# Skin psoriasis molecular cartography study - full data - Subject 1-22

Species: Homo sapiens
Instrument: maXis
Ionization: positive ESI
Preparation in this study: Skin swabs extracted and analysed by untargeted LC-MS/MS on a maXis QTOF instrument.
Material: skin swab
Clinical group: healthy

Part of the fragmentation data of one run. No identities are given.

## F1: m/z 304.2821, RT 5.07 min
```text
> (143.066, 202)
> (159.077, 180)
> (168.046, 180)
> (233.222, 104)
> (242.240, 134)
> (256.255, 92)
> (268.279, 89)
> (289.119, 131)
> (304.280, 999)
```

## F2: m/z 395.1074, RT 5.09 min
```text
> (95.051, 111)
> (132.098, 135)
> (209.072, 111)
> (263.135, 130)
> (296.949, 95)
> (306.246, 50)
> (335.193, 169)
> (341.240, 174)
> (365.060, 69)
> (366.046, 103)
> (377.237, 103)
> (379.346, 53)
> (393.238, 114)
> (395.104, 999)
```

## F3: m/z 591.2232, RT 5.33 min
```text
> (137.058, 999)
> (139.060, 284)
> (151.078, 251)
> (174.071, 270)
> (175.082, 221)
> (189.090, 258)
> (203.100, 202)
> (227.129, 221)
> (245.214, 206)
> (247.071, 355)
> (249.056, 217)
> (327.165, 468)
> (555.381, 232)
> (591.229, 322)
```

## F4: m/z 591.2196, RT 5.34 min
```text
> (137.058, 498)
> (159.048, 130)
> (168.105, 159)
> (177.097, 191)
> (189.093, 227)
> (203.110, 182)
> (219.097, 130)
> (247.060, 999)
> (248.056, 144)
> (256.073, 144)
> (275.154, 215)
> (327.159, 361)
> (343.068, 146)
> (557.349, 225)
```

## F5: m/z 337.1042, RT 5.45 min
```text
> (187.114, 100)
> (225.110, 58)
> (257.076, 58)
> (277.948, 69)
> (295.039, 63)
> (296.167, 96)
> (335.232, 40)
> (337.108, 999)
```

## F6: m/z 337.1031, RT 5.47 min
```text
> (172.082, 69)
> (239.103, 102)
> (314.159, 46)
> (335.216, 282)
> (337.099, 999)
```

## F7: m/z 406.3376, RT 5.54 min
```text
> (99.079, 88)
> (238.115, 120)
> (251.177, 106)
> (288.988, 88)
> (332.318, 93)
> (333.323, 257)
> (334.326, 128)
> (345.310, 120)
> (360.332, 101)
> (361.355, 65)
> (362.364, 72)
> (381.155, 70)
> (404.001, 99)
> (406.339, 999)
```

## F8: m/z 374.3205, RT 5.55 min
```text
> (237.114, 31)
> (255.233, 776)
> (256.235, 173)
> (374.324, 999)
```

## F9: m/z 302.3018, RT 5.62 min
```text
> (100.046, 81)
> (131.968, 56)
> (166.793, 23)
> (183.171, 70)
> (201.154, 46)
> (219.064, 33)
> (266.292, 88)
> (267.283, 55)
> (271.111, 68)
> (284.295, 346)
> (285.305, 175)
> (300.317, 64)
> (302.306, 999)
```

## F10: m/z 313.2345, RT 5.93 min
```text
> (149.019, 73)
> (177.126, 105)
> (224.110, 75)
> (267.134, 66)
> (293.212, 61)
> (311.145, 76)
> (313.232, 999)
```

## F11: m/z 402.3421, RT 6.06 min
```text
> (283.262, 999)
> (284.266, 156)
```

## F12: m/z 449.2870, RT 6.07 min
```text
> (159.103, 25)
> (257.112, 136)
> (344.156, 76)
> (401.183, 102)
> (407.081, 115)
> (419.174, 108)
> (420.184, 62)
> (421.171, 46)
> (421.467, 85)
> (425.191, 69)
> (442.196, 113)
> (447.206, 81)
> (449.292, 999)
```
